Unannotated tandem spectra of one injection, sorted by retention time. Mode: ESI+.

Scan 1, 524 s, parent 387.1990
101.0589 16
132.0859 14
181.0907 24
183.0648 13
241.1759 15
261.1352 17
385.1848 27
385.2465 25
385.2874 23
387.1965 100

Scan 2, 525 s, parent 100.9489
100.1122 29
100.9463 36
101.0709 100

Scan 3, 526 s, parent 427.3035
82.9447 15
167.0541 10
281.2018 10
330.0136 10
338.8032 12
352.1881 12
379.4011 12
425.2585 16
425.2885 11
427.3010 100

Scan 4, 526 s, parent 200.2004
140.0708 17
177.0104 19
200.2020 100

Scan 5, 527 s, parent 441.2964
182.0819 9
267.1117 8
268.1172 9
271.2215 9
310.3076 11
315.1561 9
363.2182 9
413.2878 10
439.4237 11
441.2960 100

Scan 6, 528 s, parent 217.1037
171.1449 13
177.0852 11
217.1025 100

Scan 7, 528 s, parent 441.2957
161.0923 20
189.0143 20
237.1526 21
271.1161 19
283.1095 18
309.1648 21
315.1530 21
380.0892 24
381.2922 18
441.2926 100

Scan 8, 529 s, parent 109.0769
80.9407 14
97.0097 26
98.9499 100
109.0765 46

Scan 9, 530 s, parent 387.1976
115.0774 15
191.0115 14
241.1824 30
284.9974 14
285.1631 12
340.3462 13
370.2622 12
385.1953 12
385.2569 13
387.1961 100

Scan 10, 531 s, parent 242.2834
165.0880 6
242.2829 100

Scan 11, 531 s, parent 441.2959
123.0365 14
195.0942 23
249.1058 8
273.0916 9
281.1307 9
311.8173 5
422.3884 8
439.2149 5
439.3340 7
441.2910 100

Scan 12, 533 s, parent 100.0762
98.9779 4
100.0754 100

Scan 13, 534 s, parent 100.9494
100.0803 46
100.9493 12
101.0706 100

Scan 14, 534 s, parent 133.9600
103.9571 6
108.0591 11
121.9674 5
122.9710 4
123.9662 100
133.9573 6

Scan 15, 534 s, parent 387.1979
147.0759 11
197.0751 18
254.1982 18
281.2512 13
336.8843 10
371.3103 13
385.1791 12
385.2589 34
385.2901 11
387.2001 100

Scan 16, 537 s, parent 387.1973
127.0743 11
197.0720 12
203.0552 11
255.1173 14
259.2022 10
371.3055 8
385.1758 31
385.2546 22
385.2858 18
387.1987 100

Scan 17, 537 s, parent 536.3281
86.1002 20
121.1014 16
203.1264 16
252.2643 15
253.0368 17
282.2762 100
299.3098 15
421.2296 24
477.2828 28
490.8255 22

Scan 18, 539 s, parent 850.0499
319.9340 4
373.0992 3
431.9438 5
563.9697 4
675.9842 6
808.0023 100
809.0028 21
809.9967 5
850.0542 35

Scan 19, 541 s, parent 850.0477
235.9749 10
247.9302 5
431.9498 9
543.9532 7
563.9650 8
655.9886 9
675.9935 15
808.0069 100
809.0245 11
850.0491 49

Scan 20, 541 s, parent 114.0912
97.0669 19
114.0913 100

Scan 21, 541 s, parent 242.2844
224.1679 11
226.1564 10
226.1802 15
231.9865 12
242.2876 100

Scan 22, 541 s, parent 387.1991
127.0785 16
129.0577 14
147.0629 27
217.1070 17
259.1906 16
318.2117 16
339.3430 14
385.1656 14
385.2465 32
387.1970 100

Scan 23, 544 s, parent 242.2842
128.0359 35
143.0390 100
201.2043 75
226.1659 67

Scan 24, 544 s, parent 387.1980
138.0556 38
237.1395 38
241.1853 36
247.0409 39
255.1201 35
269.2328 50
335.2906 37
346.0579 39
385.0412 36
385.2544 100

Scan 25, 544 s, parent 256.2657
82.9508 100
102.0870 99
119.0835 85
192.1438 86

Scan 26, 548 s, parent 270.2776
172.0812 11
179.0665 12
207.1413 11
254.2082 12
270.2797 100

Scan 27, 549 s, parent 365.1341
137.0551 7
149.0177 6
155.1013 9
263.1043 6
263.2698 7
304.0146 6
305.1278 6
305.2437 7
363.1778 6
365.1389 100

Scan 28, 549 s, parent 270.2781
99.0829 8
140.9863 8
212.8421 5
216.1889 10
252.2477 6
270.2801 100

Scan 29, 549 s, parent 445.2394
141.1674 20
169.0851 21
181.0860 29
286.0057 19
359.0300 32
399.2317 21
442.2726 16
443.2225 22
443.3332 32
445.2363 100

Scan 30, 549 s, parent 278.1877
93.0700 19
165.1572 16
178.0461 18
192.0841 27
195.9984 13
232.2174 30
278.1883 100

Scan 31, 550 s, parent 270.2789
188.8157 7
195.1306 7
228.2370 9
241.2122 5
253.1820 10
263.7601 3
270.2790 100

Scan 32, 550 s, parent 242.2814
110.0594 11
179.1058 6
200.1928 9
206.1633 12
223.0915 12
226.1749 16
240.2363 16
242.2830 100

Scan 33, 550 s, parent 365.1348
117.0870 10
149.0299 10
279.1179 14
285.2540 13
349.0802 11
349.3518 8
363.1473 9
363.1740 18
363.2938 7
365.1361 100

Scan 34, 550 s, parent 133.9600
105.9513 10
118.8510 4
122.9748 18
123.9637 100
124.9672 7
133.9584 7

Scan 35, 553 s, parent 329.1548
81.0716 83
217.8844 83
234.8971 62
255.1215 86
257.2589 91
296.1863 100
327.1407 64
327.1815 61
327.2090 73
327.2546 99

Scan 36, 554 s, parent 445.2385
98.0734 25
132.0999 29
173.1322 26
193.1172 20
247.1549 27
255.2208 22
359.0182 27
399.2406 34
443.3296 35
445.2429 100

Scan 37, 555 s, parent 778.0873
117.0933 9
299.0592 10
409.9459 12
449.9596 8
561.9777 10
663.4451 9
693.9927 100
694.9974 13
736.0443 11
778.0826 35

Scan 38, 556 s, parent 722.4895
327.0757 17
383.1398 37
439.1974 31
495.2630 68
496.2585 19
551.3272 34
552.3273 17
607.3855 32
663.4481 100
664.4539 42

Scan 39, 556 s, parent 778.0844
243.9360 12
317.9385 16
355.0762 10
429.9513 21
449.9579 23
561.9728 17
693.9926 100
694.9884 29
736.0347 22
778.0815 14

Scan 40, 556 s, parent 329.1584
95.0873 19
99.0432 20
197.0844 17
255.1295 27
263.8906 19
267.1611 27
268.1429 13
327.1381 12
327.1732 15
329.1612 100

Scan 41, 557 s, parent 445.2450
85.1003 31
153.0938 36
171.1379 26
223.0638 38
269.1711 24
280.1163 24
313.1535 36
443.2180 49
443.3311 59
445.2479 100

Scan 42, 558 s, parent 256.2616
167.0684 89
179.1110 70
233.8932 70
238.1451 65
239.1404 100

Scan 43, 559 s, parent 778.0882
196.9768 9
313.2009 8
317.9419 7
355.0575 7
449.9570 7
561.9673 12
693.9880 100
694.9921 14
736.0303 26
778.0839 38

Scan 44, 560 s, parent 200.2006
97.0636 21
177.0142 19
200.2002 100

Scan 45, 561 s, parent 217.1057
174.9560 9
176.0683 10
190.0470 13
217.1071 100

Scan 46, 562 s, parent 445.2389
99.1149 17
137.0939 21
138.0651 17
149.0340 14
164.9916 24
267.1228 16
283.1543 29
429.0887 14
442.3495 17
445.2351 100

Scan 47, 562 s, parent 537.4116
124.0898 18
194.0915 17
203.1261 14
281.2995 32
282.2789 100
283.2816 16
299.3047 18
363.7867 18
381.8000 14
489.8031 33

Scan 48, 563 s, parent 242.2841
161.0920 9
201.1067 7
242.2842 100

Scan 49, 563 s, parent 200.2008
159.9462 14
165.1261 16
200.1973 100

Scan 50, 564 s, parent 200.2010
164.9954 17
200.2036 100

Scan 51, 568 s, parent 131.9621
86.0972 12
103.9557 11
121.9651 100
131.9631 7

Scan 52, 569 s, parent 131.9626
86.0967 12
90.9036 5
103.9531 3
121.9672 100
124.1036 6
131.9655 11

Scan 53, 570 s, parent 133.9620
122.9653 20
123.9655 100
133.9583 19

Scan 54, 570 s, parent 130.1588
121.9669 100
130.1600 42

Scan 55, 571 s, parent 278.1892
153.9538 19
204.1036 22
205.1073 20
221.1167 22
232.2003 48
233.1292 12
234.1347 21
255.9946 19
276.2371 20
278.1860 100

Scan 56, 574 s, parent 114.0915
113.0721 19
114.0554 24
114.0909 100
114.4245 4

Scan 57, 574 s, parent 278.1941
104.0476 50
181.1149 76
193.0846 47
218.1021 63
233.1348 100
237.1057 55
238.0515 47
261.2201 54

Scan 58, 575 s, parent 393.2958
132.1023 7
167.0370 23
285.1450 7
334.2123 11
339.2228 8
345.1684 12
371.2658 12
391.1485 4
391.2036 11
393.2949 100

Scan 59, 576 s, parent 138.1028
137.0792 5
138.0989 100

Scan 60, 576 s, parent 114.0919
114.0569 12
114.0928 100
114.1658 2

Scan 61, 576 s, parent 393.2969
225.0481 8
253.2060 4
263.1180 3
333.2950 7
335.1489 10
347.2206 8
391.2379 10
391.2857 6
391.3387 6
393.2956 100

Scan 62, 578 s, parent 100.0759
100.0519 15
100.0774 100
100.1107 17

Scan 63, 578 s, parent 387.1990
113.0604 24
126.1389 23
187.1127 33
193.1262 16
331.2681 16
341.1833 17
341.2121 14
385.2586 37
385.2895 18
387.1995 100

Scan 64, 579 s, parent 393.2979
113.0625 19
139.1092 12
162.0673 10
327.0985 8
349.2505 14
349.2957 5
367.2122 11
377.2666 9
391.1570 11
393.2949 100

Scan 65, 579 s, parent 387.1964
171.0224 14
249.1472 14
259.1930 11
267.1736 19
283.1523 15
327.2575 13
341.1863 14
385.2507 14
385.2883 28
387.1955 100

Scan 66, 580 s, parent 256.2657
203.1772 15
256.2669 100

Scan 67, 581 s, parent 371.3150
110.1021 36
125.0627 27
129.0575 100
147.0603 72
164.1127 26
257.1360 22
266.0861 23
337.2004 31
355.0757 41
369.2849 21

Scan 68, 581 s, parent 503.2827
82.9904 83
162.9132 83
183.2144 50
255.1227 84
337.2091 78
457.2559 64
458.2629 49
462.1740 74
485.3498 57
501.3638 100

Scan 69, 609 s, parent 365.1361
200.0312 18
207.9762 18
226.9886 19
240.9946 28
322.2007 16
323.9113 13
336.1736 15
356.8839 14
357.2279 13
365.1373 100

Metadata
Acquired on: maXis
Sample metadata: run type: blank
Data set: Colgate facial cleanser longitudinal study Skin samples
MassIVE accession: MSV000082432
